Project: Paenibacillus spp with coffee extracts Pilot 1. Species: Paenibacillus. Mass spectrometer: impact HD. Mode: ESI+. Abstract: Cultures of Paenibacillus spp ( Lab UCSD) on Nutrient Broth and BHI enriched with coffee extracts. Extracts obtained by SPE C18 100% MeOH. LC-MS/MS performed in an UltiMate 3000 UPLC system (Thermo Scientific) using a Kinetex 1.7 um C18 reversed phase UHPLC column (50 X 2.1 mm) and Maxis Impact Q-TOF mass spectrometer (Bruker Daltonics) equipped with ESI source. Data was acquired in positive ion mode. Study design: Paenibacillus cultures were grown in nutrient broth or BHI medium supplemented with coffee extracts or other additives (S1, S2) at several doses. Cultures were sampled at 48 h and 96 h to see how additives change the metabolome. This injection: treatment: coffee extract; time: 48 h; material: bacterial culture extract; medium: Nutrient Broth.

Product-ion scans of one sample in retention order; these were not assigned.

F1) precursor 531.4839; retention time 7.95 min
minor (0-10%): m/z 104.964 162.027 166.986 175.011 176.045 176.991 184.869 186.976 228.965 459.399 460.413
moderate (10-30%): m/z 123.090 458.392
major (30-100%): m/z 531.483

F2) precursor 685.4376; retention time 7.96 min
minor (0-10%): m/z 172.958 186.977 519.256
major (30-100%): m/z 685.438

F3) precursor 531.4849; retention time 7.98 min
minor (0-10%): m/z 90.945 104.966 123.093 158.943 166.989 175.012 176.045 186.976 214.948 240.950 380.268 459.396
moderate (10-30%): m/z 458.400
major (30-100%): m/z 531.484

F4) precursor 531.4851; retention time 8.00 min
minor (0-10%): m/z 90.947 123.092 132.963 172.957 175.016 184.869 392.348 459.396 460.407 529.461
moderate (10-30%): m/z 104.963 176.045 458.396
major (30-100%): m/z 531.485

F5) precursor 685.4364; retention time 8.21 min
minor (0-10%): m/z 683.424
major (30-100%): m/z 685.436

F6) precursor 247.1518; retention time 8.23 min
minor (0-10%): m/z 104.999 107.031 108.036 165.091 176.992
moderate (10-30%): m/z 83.029 125.063 148.063
major (30-100%): m/z 124.061

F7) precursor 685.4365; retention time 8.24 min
major (30-100%): m/z 685.436

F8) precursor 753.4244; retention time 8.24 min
moderate (10-30%): m/z 88.082 687.444
major (30-100%): m/z 685.435 686.440

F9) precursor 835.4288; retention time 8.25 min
minor (0-10%): m/z 173.057
moderate (10-30%): m/z 687.442
major (30-100%): m/z 685.437 686.440

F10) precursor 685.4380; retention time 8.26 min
major (30-100%): m/z 685.438

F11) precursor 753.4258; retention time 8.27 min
minor (0-10%): m/z 688.447
moderate (10-30%): m/z 88.081 687.444
major (30-100%): m/z 685.437 686.441

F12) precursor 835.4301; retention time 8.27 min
minor (0-10%): m/z 173.057
moderate (10-30%): m/z 687.444
major (30-100%): m/z 685.438 686.440

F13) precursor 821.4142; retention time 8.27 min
minor (0-10%): m/z 687.446 688.448
moderate (10-30%): m/z 158.132
major (30-100%): m/z 685.437 686.440

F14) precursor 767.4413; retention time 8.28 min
minor (0-10%): m/z 101.043 103.101 104.964
moderate (10-30%): m/z 102.099 687.445
major (30-100%): m/z 685.437 686.439

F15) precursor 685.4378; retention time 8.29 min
major (30-100%): m/z 685.437

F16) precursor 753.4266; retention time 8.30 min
minor (0-10%): m/z 88.082 688.446
moderate (10-30%): m/z 687.442
major (30-100%): m/z 685.437 686.441

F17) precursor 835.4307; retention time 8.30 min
minor (0-10%): m/z 688.447
moderate (10-30%): m/z 687.446
major (30-100%): m/z 685.437 686.441

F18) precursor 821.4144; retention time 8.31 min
moderate (10-30%): m/z 158.132 687.445
major (30-100%): m/z 685.437 686.440

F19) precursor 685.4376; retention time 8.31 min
major (30-100%): m/z 685.437

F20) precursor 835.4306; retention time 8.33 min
moderate (10-30%): m/z 687.444
major (30-100%): m/z 685.438 686.441

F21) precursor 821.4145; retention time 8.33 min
moderate (10-30%): m/z 158.132 687.442
major (30-100%): m/z 685.437 686.440

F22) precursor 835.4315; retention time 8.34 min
minor (0-10%): m/z 173.057 688.448
moderate (10-30%): m/z 687.443
major (30-100%): m/z 685.438 686.441

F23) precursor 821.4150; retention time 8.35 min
minor (0-10%): m/z 158.132
moderate (10-30%): m/z 687.444
major (30-100%): m/z 685.437 686.440

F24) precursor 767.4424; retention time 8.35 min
minor (0-10%): m/z 101.043 103.103
moderate (10-30%): m/z 102.099 687.445
major (30-100%): m/z 685.439 686.441

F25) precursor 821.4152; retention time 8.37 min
minor (0-10%): m/z 158.132 688.444
moderate (10-30%): m/z 687.443
major (30-100%): m/z 685.437 686.439

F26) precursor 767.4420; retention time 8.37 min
minor (0-10%): m/z 103.102 688.443
moderate (10-30%): m/z 102.099 687.443
major (30-100%): m/z 685.437 686.442

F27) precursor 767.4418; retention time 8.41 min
minor (0-10%): m/z 103.103
moderate (10-30%): m/z 102.099 687.445
major (30-100%): m/z 685.438 686.442

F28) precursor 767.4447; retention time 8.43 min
minor (0-10%): m/z 101.043 103.103 688.450
moderate (10-30%): m/z 102.099 687.446
major (30-100%): m/z 685.438 686.442

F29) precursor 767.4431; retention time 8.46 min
minor (0-10%): m/z 101.042 103.103 688.448
moderate (10-30%): m/z 102.099 687.445
major (30-100%): m/z 685.439 686.441

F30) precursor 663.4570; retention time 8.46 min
minor (0-10%): m/z 104.965 384.145 497.269 553.332 663.456
moderate (10-30%): m/z 383.134 440.204 496.271 552.330 607.390 608.397
major (30-100%): m/z 439.198 495.263 551.327

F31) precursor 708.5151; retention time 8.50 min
minor (0-10%): m/z 186.974 254.968 609.407 705.401
moderate (10-30%): m/z 172.959 439.198 496.268 552.329 608.391 664.456
major (30-100%): m/z 495.265 551.328 607.390 663.460

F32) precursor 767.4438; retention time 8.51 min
minor (0-10%): m/z 101.042 103.102 172.960 186.974 240.952 519.261 703.442 765.421 765.525
moderate (10-30%): m/z 687.444
major (30-100%): m/z 102.099 685.438 686.438

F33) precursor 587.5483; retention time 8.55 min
minor (0-10%): m/z 90.946 104.964 172.958 176.047 240.953 515.464 521.268 585.443 585.534
moderate (10-30%): m/z 520.266
major (30-100%): m/z 519.258 587.549

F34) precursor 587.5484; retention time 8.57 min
minor (0-10%): m/z 104.965 158.948 162.027 172.960 186.976 268.988 368.981 521.263 584.503 585.448 585.533
moderate (10-30%): m/z 520.261
major (30-100%): m/z 519.260 587.547

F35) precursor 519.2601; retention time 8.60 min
minor (0-10%): m/z 104.965 172.958 175.008 300.991 378.332 445.380 446.391 447.393 517.314 517.368
moderate (10-30%): m/z 123.090 444.373 517.471
major (30-100%): m/z 519.258

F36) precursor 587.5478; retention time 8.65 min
minor (0-10%): m/z 90.944 123.015 158.943 172.958 175.011 176.045 186.975 268.977 514.458 521.265
moderate (10-30%): m/z 520.265 585.533
major (30-100%): m/z 519.260 587.549

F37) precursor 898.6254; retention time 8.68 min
minor (0-10%): m/z 104.963 254.968 512.674 532.016 532.362 551.699 612.421 685.434 883.862
moderate (10-30%): m/z 172.959 240.954 884.119 884.373
major (30-100%): m/z 898.628

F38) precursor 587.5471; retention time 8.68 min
minor (0-10%): m/z 104.963 172.958 186.975 323.146 516.468 521.263 584.576
moderate (10-30%): m/z 520.262 585.532
major (30-100%): m/z 519.259 587.547

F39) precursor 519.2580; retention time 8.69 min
minor (0-10%): m/z 104.964 172.961 176.046 176.993 193.071 445.385 446.394 516.458 517.375 517.424
moderate (10-30%): m/z 123.090 444.377 517.472
major (30-100%): m/z 519.260

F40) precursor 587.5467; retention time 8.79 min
minor (0-10%): m/z 104.964 123.090 156.967 172.958 176.046 186.975 521.269
moderate (10-30%): m/z 520.263 585.532
major (30-100%): m/z 519.259 587.547

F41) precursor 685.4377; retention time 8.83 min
major (30-100%): m/z 685.437

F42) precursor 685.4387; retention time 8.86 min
major (30-100%): m/z 685.438

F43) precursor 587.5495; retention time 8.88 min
minor (0-10%): m/z 104.965 132.963 134.980 158.942 172.958 176.047 176.994 186.979 437.195 521.268
moderate (10-30%): m/z 520.264 585.535
major (30-100%): m/z 519.261 587.548

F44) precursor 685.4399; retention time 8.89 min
major (30-100%): m/z 685.439

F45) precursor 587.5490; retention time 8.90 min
minor (0-10%): m/z 90.947 104.967 132.963 172.958 176.047 186.980 286.982 521.267 585.434 585.462
moderate (10-30%): m/z 520.263 585.534
major (30-100%): m/z 519.261 587.549

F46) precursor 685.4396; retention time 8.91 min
major (30-100%): m/z 685.439

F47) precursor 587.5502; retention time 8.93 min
minor (0-10%): m/z 104.964 166.987 172.958 176.045 176.995 437.189 438.198 514.465 584.522 585.315
moderate (10-30%): m/z 520.265 585.536
major (30-100%): m/z 519.261 587.550

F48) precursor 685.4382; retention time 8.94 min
major (30-100%): m/z 685.438

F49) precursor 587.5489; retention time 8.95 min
minor (0-10%): m/z 90.946 104.964 123.091 172.960 240.951 254.967 371.156 437.179 521.265 584.518
moderate (10-30%): m/z 520.265 585.535
major (30-100%): m/z 519.258 587.550

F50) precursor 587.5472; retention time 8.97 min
minor (0-10%): m/z 123.090 132.965 172.959 176.045 186.975 240.953 521.265 584.523 585.234
moderate (10-30%): m/z 104.964 520.261 585.526
major (30-100%): m/z 519.258 587.548

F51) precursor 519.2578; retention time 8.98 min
minor (0-10%): m/z 81.038 104.962 124.092 166.987 176.044 378.329 445.382 446.392 447.405 517.368
moderate (10-30%): m/z 123.091 444.377 517.468
major (30-100%): m/z 519.258

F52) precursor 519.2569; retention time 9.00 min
minor (0-10%): m/z 90.947 104.963 172.958 186.976 378.321 380.347 445.379 447.401 517.361 517.471
moderate (10-30%): m/z 123.091 444.382 446.397
major (30-100%): m/z 519.257

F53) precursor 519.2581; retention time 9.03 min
minor (0-10%): m/z 104.966 132.960 172.958 175.011 378.326 379.329 446.392 447.401 517.277 517.352
moderate (10-30%): m/z 123.091 444.379 517.465
major (30-100%): m/z 519.259

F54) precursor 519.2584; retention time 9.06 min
minor (0-10%): m/z 124.093 172.958 175.013 176.046 176.991 378.326 444.378 445.383 446.394 447.405 517.361
moderate (10-30%): m/z 123.090 517.467
major (30-100%): m/z 519.258

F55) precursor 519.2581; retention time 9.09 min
minor (0-10%): m/z 104.965 124.096 132.961 134.978 172.958 286.973 378.327 445.379 446.392 447.399
moderate (10-30%): m/z 123.092 444.380 517.468
major (30-100%): m/z 519.257

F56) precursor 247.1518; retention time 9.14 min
minor (0-10%): m/z 83.029 125.063 149.068 189.093
moderate (10-30%): m/z 107.033 148.064 165.093
major (30-100%): m/z 124.061

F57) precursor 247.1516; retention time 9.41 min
minor (0-10%): m/z 83.030 107.032 120.054 125.064
moderate (10-30%): m/z 148.063 165.093
major (30-100%): m/z 124.061

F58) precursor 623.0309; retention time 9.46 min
minor (0-10%): m/z 351.950 353.947 457.979 541.008
moderate (10-30%): m/z 331.945 393.964 413.971 415.967 455.984 475.990
major (30-100%): m/z 477.987 540.004 558.014 623.031

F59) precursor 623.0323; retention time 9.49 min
minor (0-10%): m/z 289.931 351.951 457.980 541.010
moderate (10-30%): m/z 331.944 393.963 413.971 415.967 455.982 475.990
major (30-100%): m/z 477.985 540.004 558.015 623.031

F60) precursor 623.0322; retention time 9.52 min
minor (0-10%): m/z 289.931 351.951 457.979 541.004
moderate (10-30%): m/z 331.944 393.963 413.972 415.966 455.982 475.991
major (30-100%): m/z 477.985 540.004 558.016 623.031
